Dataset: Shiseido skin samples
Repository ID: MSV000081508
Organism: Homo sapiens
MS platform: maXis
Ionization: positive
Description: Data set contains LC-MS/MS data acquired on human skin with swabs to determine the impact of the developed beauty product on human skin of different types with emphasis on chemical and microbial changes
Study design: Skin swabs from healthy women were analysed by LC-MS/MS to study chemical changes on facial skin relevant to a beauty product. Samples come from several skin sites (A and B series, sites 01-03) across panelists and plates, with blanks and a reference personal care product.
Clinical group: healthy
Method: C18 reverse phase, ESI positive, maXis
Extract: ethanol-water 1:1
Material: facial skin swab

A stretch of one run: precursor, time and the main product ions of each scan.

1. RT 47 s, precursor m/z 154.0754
87.0283 41
96.0333 39
105.0391 177
112.9942 5
114.0446 116
115.0079 53
116.0480 11
123.0466 6
125.0543 70
133.0181 59
134.0598 107
135.0224 8
144.0299 9
151.0292 79
154.0753 999

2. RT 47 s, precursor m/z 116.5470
87.0293 219
105.0396 364
113.9596 35
114.0445 999

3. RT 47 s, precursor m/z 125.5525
83.0899 234
84.9599 168
88.9529 218
96.0328 358
97.0103 225
105.0401 999
106.8544 168
106.9615 207
107.9528 193
112.9913 209
114.0452 983
117.0125 46
117.0336 225

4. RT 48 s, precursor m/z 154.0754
87.0285 16
96.0339 20
105.0394 126
114.0444 115
115.0071 34
116.0475 6
123.0476 6
125.0547 40
133.0174 35
134.0599 86
151.0276 45
154.0755 999

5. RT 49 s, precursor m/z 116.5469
87.0293 250
96.0301 135
105.0408 451
114.0430 999

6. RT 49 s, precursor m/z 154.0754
87.0286 13
96.0340 37
105.0390 115
112.9905 6
114.0445 117
115.0063 30
125.0556 50
133.0176 22
134.0599 87
136.1055 7
151.0283 31
154.0757 999

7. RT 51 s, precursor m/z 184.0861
117.0404 301
126.0204 47
126.0441 999
135.0508 378
147.0655 27
154.0730 150
162.0690 136
163.0327 63
179.9899 55
181.0393 65
184.0894 786

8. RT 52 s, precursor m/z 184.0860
95.0257 62
113.0370 45
115.0082 36
117.0389 319
124.0351 44
126.0457 999
126.9165 13
127.0922 14
127.8685 12
128.0438 36
134.0598 42
135.0218 12
135.0493 289
144.0266 86
153.0340 41
154.0756 30
155.0645 115
184.0881 847

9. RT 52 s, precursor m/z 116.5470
77.0624 624
96.0343 624
100.0852 375
105.0446 999
114.0509 629

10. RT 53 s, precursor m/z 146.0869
115.0248 203
117.0654 673
117.1005 274
126.0716 398
134.0363 223
135.0511 922
146.0879 999

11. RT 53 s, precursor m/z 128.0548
78.9704 22
96.0351 377
99.0011 100
105.0385 903
108.0462 93
109.0496 148
113.8721 126
114.0443 999
115.0066 131
117.0118 91
123.0474 108
124.0375 135

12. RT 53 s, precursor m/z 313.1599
121.0249 26
137.0385 57
139.0360 103
154.0767 82
155.0755 76
156.9957 27
157.0467 36
177.0708 62
178.0251 27
179.0646 106
197.0757 193
219.0785 34
231.0448 27
235.1101 148
253.0823 31
293.1534 999
294.1567 110
313.1577 92

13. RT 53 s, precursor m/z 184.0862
95.0256 41
97.9727 32
104.0286 39
113.0326 35
114.0354 33
117.0398 539
117.1078 44
118.9984 32
126.0432 692
135.0502 339
143.9930 42
153.0313 42
154.0742 61
155.0748 39
163.0280 74
167.1074 45
181.0320 26
184.0845 999

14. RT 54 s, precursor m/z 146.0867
99.0302 83
101.0598 107
108.0461 26
108.0644 53
108.1126 50
117.0360 69
117.0672 284
118.0412 68
126.0697 115
133.0176 76
134.0648 106
146.0879 999

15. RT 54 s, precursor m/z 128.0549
87.0284 350
96.0352 712
105.0363 186
114.0422 999
115.0102 306
116.0092 99
117.0477 319

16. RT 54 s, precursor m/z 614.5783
154.0860 187
192.0609 196
238.9607 166
307.1411 193
335.0289 125
339.9218 128
359.9248 127
379.3598 139
384.9987 139
402.9673 165
436.5146 124
436.9687 132
450.8087 180
459.4471 162
547.5324 999
548.0325 217
568.0754 145
571.2475 148

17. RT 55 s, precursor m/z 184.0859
88.9317 19
104.0329 25
117.0387 82
126.0445 665
127.0431 22
135.0492 250
144.0305 12
149.0103 14
153.0419 26
154.0746 80
156.0661 18
159.9813 15
163.0304 15
166.9577 16
167.1461 13
179.0203 13
181.0269 14
184.0865 999

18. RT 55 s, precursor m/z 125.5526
105.0368 999
114.0408 832
117.0159 479

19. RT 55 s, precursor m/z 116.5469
87.0242 167
96.0321 319
105.0404 599
114.0444 999
114.0814 37
114.1392 159

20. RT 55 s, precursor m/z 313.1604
121.0244 47
137.0411 48
139.0344 75
154.0781 29
177.0657 24
178.0480 61
179.0647 87
195.0845 33
197.0277 25
197.0783 63
217.1052 50
219.0787 56
235.1105 108
293.1538 999
294.1565 108
295.1649 53
311.2307 30
313.1608 24

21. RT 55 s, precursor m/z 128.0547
87.0284 125
96.0348 359
105.0386 945
106.8972 38
114.0447 999
114.1484 28
116.8841 16
117.9469 85
119.8960 112
119.9190 92
123.0506 149
126.0534 164

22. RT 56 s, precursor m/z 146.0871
88.0464 109
108.0568 112
116.9650 179
117.0400 239
117.0675 295
117.1565 17
124.9797 125
135.0479 34
136.0534 80
137.0458 103
146.0880 999

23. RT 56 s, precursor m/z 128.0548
78.0239 102
96.0351 300
99.0849 72
105.0385 512
107.0338 91
108.0416 89
109.8936 32
113.9989 88
114.0445 999
115.0098 176
117.0456 80
123.0478 77
126.0534 82
128.0536 74

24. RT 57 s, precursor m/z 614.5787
110.9752 163
154.0759 999
236.9591 185
300.0534 136
300.8977 150
302.1053 148
320.0601 159
344.9339 174
416.9470 176
435.2442 181
458.4184 172
462.9195 159
508.5129 241
547.5261 787
548.0367 138
556.5323 203
557.0605 148
565.9833 139

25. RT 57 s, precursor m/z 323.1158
112.9659 47
130.9779 205
139.0381 60
148.9954 57
166.9954 63
173.0439 55
187.0136 56
189.0179 45
205.0130 172
206.0470 62
207.0300 419
208.0349 87
233.0666 63
265.0821 52
277.0946 93
281.1643 70
305.1238 60
323.1168 999

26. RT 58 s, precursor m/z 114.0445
87.0350 285
105.0388 293
114.0438 999

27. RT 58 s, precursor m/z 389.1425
137.0386 65
174.9892 16
175.0567 21
177.0683 50
195.0774 51
196.0848 28
197.0081 22
215.0187 45
217.1040 15
235.1138 136
237.0447 15
255.0508 55
256.0511 19
273.0593 56
293.1539 999
293.2164 14
294.1552 114
353.1186 15

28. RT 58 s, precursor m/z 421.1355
157.0821 292
171.0325 45
191.0599 111
193.0502 62
193.0706 46
209.0656 98
211.0675 112
212.9185 48
220.0560 47
241.0339 718
259.0484 291
260.0545 50
287.0417 999
289.0982 48
303.0798 129
305.0520 206
307.1313 64
421.1293 76

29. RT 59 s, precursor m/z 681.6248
115.0072 105
125.0540 40
154.0755 999
155.0796 67
191.0572 198
207.0533 62
307.1428 455
308.1468 66
321.9241 35
547.5280 779
548.0264 152
548.5238 44
548.5505 53
549.0334 55
556.5367 170
557.0343 39
614.5681 144
615.0768 56

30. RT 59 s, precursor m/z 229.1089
95.0855 68
104.0270 110
112.9696 45
130.9780 119
133.0422 308
148.9850 98
149.0043 64
151.0260 66
162.0634 999
163.0608 116
166.9962 142
186.0949 78
189.0204 137
204.8427 60
205.0237 70
207.0294 211
208.0400 109
211.0301 66

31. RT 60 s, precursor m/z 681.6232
105.0372 36
154.0754 999
154.1071 46
155.0785 73
173.0501 62
189.0443 33
209.0721 76
307.1431 308
308.1472 60
547.5308 685
548.0300 199
548.5356 64
549.5381 38
556.4814 29
556.5405 113
614.5805 178
615.0756 83
677.9723 28

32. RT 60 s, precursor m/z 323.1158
117.1060 74
130.9795 76
148.9899 173
154.0765 262
167.0025 80
180.0234 95
187.0074 138
187.0901 97
191.0003 88
207.0310 703
208.0280 87
209.0751 79
210.0767 82
222.0168 133
262.0468 97
278.0877 124
296.1636 83
323.1146 999

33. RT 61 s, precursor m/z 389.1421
137.0382 43
159.0561 55
177.0742 51
191.0548 23
195.0785 75
197.0058 42
212.0178 28
215.0158 44
235.1099 187
236.1151 42
255.0483 82
273.0574 65
292.1704 57
293.1536 999
293.2529 24
294.1563 159
295.1566 26
387.1202 24

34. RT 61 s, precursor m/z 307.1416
112.9916 138
154.0739 504
191.0587 228
207.0566 147
209.0302 117
209.0687 287
221.0605 113
237.0706 85
239.1141 84
260.0341 120
263.0710 115
267.1099 134
287.1098 157
289.1402 84
289.2487 99
305.1270 178
305.1587 999
307.1430 861

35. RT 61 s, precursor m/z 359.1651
157.0839 999
157.1234 43
158.0854 70
173.0276 39
177.0393 41
193.0398 84
195.0524 96
211.0415 36
211.1466 41
213.0642 62
217.0570 57
223.0471 216
229.0591 39
241.0569 534
242.0714 98
311.1081 35
311.1347 155
342.1498 61

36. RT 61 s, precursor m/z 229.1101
95.0899 72
118.0738 38
133.0431 72
148.9868 236
156.0740 94
162.0615 999
162.8637 13
162.9915 23
163.0630 203
165.1264 54
166.9952 151
181.0607 16
188.0091 56
205.0140 121
205.0389 21
207.0299 159
207.0550 46

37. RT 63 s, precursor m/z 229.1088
95.0872 138
133.0421 375
142.0458 135
161.0637 140
162.0613 999
163.0707 211
170.9606 101
178.0601 34
205.0148 63
207.0295 401
209.0280 118
209.0677 127
222.0593 127
223.0228 97

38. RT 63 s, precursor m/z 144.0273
88.0232 638
102.0156 500
120.9858 333
124.9748 999
125.0524 569
125.9820 398
128.0161 351
135.9454 305
144.0247 842

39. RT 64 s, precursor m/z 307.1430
134.0368 72
154.0764 269
171.0413 66
189.0378 83
189.0618 55
191.0606 251
207.0812 59
209.0725 370
227.0760 164
229.0620 93
239.0696 175
242.0451 124
260.0379 104
281.0941 191
300.9028 181
305.0857 87
305.1559 650
307.1421 999

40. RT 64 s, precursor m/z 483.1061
191.0576 78
196.9425 50
214.9555 62
257.0006 62
271.9798 46
275.0148 127
293.0230 176
303.0075 91
321.0187 167
332.8636 58
345.0879 81
347.0081 56
348.0107 53
363.0952 99
364.1076 47
369.0674 52
391.0933 999
392.0988 134

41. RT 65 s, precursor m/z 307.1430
154.0743 335
155.0923 135
166.0913 113
171.0314 88
172.1340 84
173.0498 97
191.0535 148
209.0706 529
212.9208 230
219.0536 93
239.9991 148
247.0038 76
260.9189 91
267.1097 105
278.0975 77
304.9685 97
305.1570 999
307.1399 560

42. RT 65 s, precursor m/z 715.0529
332.8667 97
368.8909 171
388.9803 161
392.8352 174
406.9921 103
410.8465 195
428.8502 470
430.8384 89
446.8618 242
448.9458 153
464.8817 166
466.9591 259
467.9553 91
484.9700 281
485.9713 102
580.9562 999
581.9591 308
582.9606 136

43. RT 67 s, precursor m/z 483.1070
257.0027 73
258.0048 71
272.9614 68
275.0098 120
293.0224 86
299.0392 58
307.1454 57
321.0155 150
331.9327 64
345.0944 67
363.0990 110
367.0744 58
382.9250 55
388.9784 94
391.0960 999
392.0955 157
393.0990 77
437.0986 61

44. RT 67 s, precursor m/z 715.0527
332.8648 203
350.8764 174
374.8143 290
392.8276 220
410.8474 172
411.8380 164
424.9979 145
428.8589 238
446.8676 385
464.8799 374
466.8770 178
466.9619 309
468.9573 177
484.9684 250
502.9765 154
580.9562 999
581.9636 280
582.9652 355

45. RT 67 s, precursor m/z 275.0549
158.9973 198
160.9819 169
174.9827 167
197.0116 230
207.0303 257
215.0156 459
217.0056 394
217.0288 247
219.0401 198
235.0299 411
249.9776 186
255.0442 999
257.0445 758
257.9631 223
273.0564 365
273.0958 221
273.1678 255
275.0533 487

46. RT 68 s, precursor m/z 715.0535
332.8581 138
368.8853 153
374.8191 128
386.8971 157
388.9792 106
392.8334 218
410.8424 185
428.8486 214
430.9451 109
464.8754 168
466.9476 96
467.9535 155
482.9054 103
484.9687 276
486.9623 100
580.9599 999
581.9754 220
582.9727 159

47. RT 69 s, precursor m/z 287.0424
119.0718 32
125.0555 38
133.0889 31
134.0673 49
154.0741 999
155.0769 72
157.0784 73
168.0569 53
170.1178 34
180.9774 36
193.0468 36
207.0613 36
224.8848 34
227.0779 41
241.0401 190
259.0468 130
269.1590 39
271.1064 32

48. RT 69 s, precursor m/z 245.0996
120.0053 137
142.9674 79
157.0330 117
177.0186 105
178.0612 137
191.0590 59
207.0533 107
209.0716 119
223.0788 99
230.9430 20
245.0982 999

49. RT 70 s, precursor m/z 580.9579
265.8976 289
324.8515 489
370.9642 346
388.9825 398
401.0439 304
402.8306 316
406.9953 586
410.8443 823
428.8501 999
446.8697 868
448.8753 635
464.7852 310
482.8804 301
484.9503 395
484.9866 878
486.9571 380
562.9497 437
580.9563 875

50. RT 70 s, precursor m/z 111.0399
90.5267 685
92.0229 116
97.0293 412
98.5138 516
99.4999 41
99.5308 999
107.5161 300

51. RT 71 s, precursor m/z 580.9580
314.8467 525
342.0041 330
354.9493 382
358.9962 386
368.8898 562
374.8189 378
386.8945 433
392.1091 430
392.8328 580
428.8506 470
446.8636 804
447.0822 540
464.8796 999
476.2633 356
484.9792 779
485.9707 437
563.9557 341
566.8150 397

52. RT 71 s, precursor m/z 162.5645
84.9641 999
95.0561 640
124.0358 901
125.9855 686
133.0488 607
142.9854 470
143.9964 522
146.8384 215
148.9944 496
150.9666 529
159.9684 411

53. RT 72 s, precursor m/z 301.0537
117.0662 242
154.0754 215
157.0877 371
160.0602 198
165.0366 487
191.0581 223
213.0003 245
215.0151 765
223.0708 344
237.1317 215
242.1330 179
255.0450 727
257.0506 253
257.1574 190
273.0541 999
274.0543 223
283.0452 434
283.1774 685

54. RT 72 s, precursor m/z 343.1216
157.0822 320
165.1193 256
173.0445 306
191.0554 450
209.0227 253
209.0656 434
211.0229 234
227.0390 999
245.0500 597
267.0955 266
279.0780 240
280.0200 234
289.1238 256
307.0704 232
307.1425 682
308.1437 418
326.0243 218
343.1176 458

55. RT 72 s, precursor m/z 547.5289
151.0320 400
157.0808 293
206.9300 248
212.9156 354
307.1431 358
365.0400 354
394.9735 345
400.0328 374
413.2600 329
452.9701 280
468.9370 287
472.7792 271
473.3030 261
513.7927 351
527.0152 316
539.3070 226
545.9485 232
547.5300 999

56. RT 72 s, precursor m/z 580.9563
350.8742 286
368.8828 464
369.8734 246
392.8235 457
402.8773 253
408.9299 223
410.8444 527
428.8520 510
446.8649 846
447.8798 274
464.5168 264
467.9672 256
468.9545 223
483.8820 228
525.8344 264
527.5012 223
562.9482 291
580.9514 999

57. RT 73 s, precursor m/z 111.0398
87.0038 999
88.0237 528
96.0084 605
97.0284 408
100.0013 190
100.0348 964
109.1223 162

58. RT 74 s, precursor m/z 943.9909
157.0935 103
624.3893 147
711.1686 42
728.3200 161
769.6303 78
780.6942 62
802.1309 106
831.0677 14
838.6165 75
888.6705 69
891.6479 38
943.9928 999

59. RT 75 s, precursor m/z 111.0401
78.9371 166
79.0184 235
87.0014 136
88.0239 771
90.9555 92
100.0284 999

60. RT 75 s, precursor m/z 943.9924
474.8007 441
502.7608 458
625.7341 200
687.7225 549
695.4230 999
725.7743 200
743.0078 275
752.2523 724
770.9519 316
771.3633 782
786.5664 158
841.7675 208
939.3709 316

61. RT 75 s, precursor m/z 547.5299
157.0860 430
275.0154 323
315.2000 323
321.9366 341
329.8882 257
350.8837 525
361.3791 341
362.9031 283
370.8889 316
415.8625 261
416.2725 382
465.4496 301
483.4254 309
491.7894 298
492.8495 279
527.2871 309
532.9565 360
547.5316 999

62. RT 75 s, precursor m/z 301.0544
174.9829 405
185.8980 299
191.0617 299
194.9109 244
196.8813 244
207.0295 308
211.9531 226
215.0168 999
223.0951 217
224.8871 235
252.9477 261
255.0460 939
256.0493 341
270.9588 301
273.0551 423
274.1658 239
283.1773 363
299.0084 246

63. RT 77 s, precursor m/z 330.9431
133.0134 231
157.0835 165
213.9475 231
219.0571 231
258.8919 265
267.0634 181
274.8848 220
276.9152 351
285.0166 174
294.9135 496
296.9195 288
299.9209 301
303.1872 412
306.9745 184
312.9307 999
313.9392 251
316.8641 163
329.1432 270

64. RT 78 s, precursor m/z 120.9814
84.9592 999
102.9715 471
103.0728 26
120.9814 498

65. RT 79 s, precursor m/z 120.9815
84.9594 999
85.9637 86
97.0285 160
102.9708 950
120.9804 469

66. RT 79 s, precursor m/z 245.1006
104.9876 194
149.0647 86
181.0755 146
193.1107 108
196.0690 167
203.0864 156
216.9748 141
224.0788 45
234.9598 139
237.0649 69
239.9432 114
241.9290 193
245.0982 999

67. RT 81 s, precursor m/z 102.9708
84.9609 999
97.0301 148
99.5282 132
102.9680 370

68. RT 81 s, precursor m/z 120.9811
84.9613 999
84.9874 62
85.0017 29
88.0228 51
97.0301 45
102.9724 410
120.9815 463

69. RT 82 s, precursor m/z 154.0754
88.9513 24
96.0316 50
105.0384 130
114.0458 31
115.0049 20
119.0357 66
125.0530 29
132.0461 32
133.0185 56
133.0638 28
133.9779 34
134.0627 97
136.0873 20
143.0450 28
144.0290 27
146.0428 32
151.0276 95
154.0752 999

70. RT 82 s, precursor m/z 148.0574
84.9644 603
87.0273 430
96.0319 654
102.9719 277
105.0404 999
114.0438 820
117.0529 280
118.0698 150
124.9729 226
128.0583 323
129.0159 297
130.0076 235
133.0177 224
137.0645 549
137.9741 277
139.0075 105
139.0516 826
148.0576 657

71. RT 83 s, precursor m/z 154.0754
88.0294 39
96.0357 70
105.0383 158
108.0946 29
114.0434 86
115.0114 43
124.0117 30
125.0025 53
125.0544 84
130.9993 56
132.0433 89
133.9798 51
134.0609 67
135.0397 27
141.0498 45
142.9841 39
151.0312 75
154.0745 999

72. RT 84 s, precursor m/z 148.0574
84.9592 155
96.9948 77
101.1391 88
102.9720 169
105.0375 84
114.0455 518
115.0083 95
123.0807 16
129.9795 92
133.0136 70
137.0602 102
138.9887 71
139.0513 999
148.0570 181

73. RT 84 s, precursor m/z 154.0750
78.0283 24
97.0080 39
105.0379 75
110.0315 34
114.0432 117
115.0089 28
118.9994 30
125.0526 33
127.0093 33
132.0422 58
133.0166 68
134.0611 56
135.0253 40
136.0565 24
136.1062 30
144.0279 86
151.0290 35
154.0750 999

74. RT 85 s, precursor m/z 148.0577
92.9492 81
95.0263 122
102.9717 74
105.0387 302
110.9612 159
113.0395 160
117.0926 122
126.0459 361
126.1297 57
131.0612 126
133.0123 145
139.0528 999
140.9102 51
145.0069 38
148.0587 228
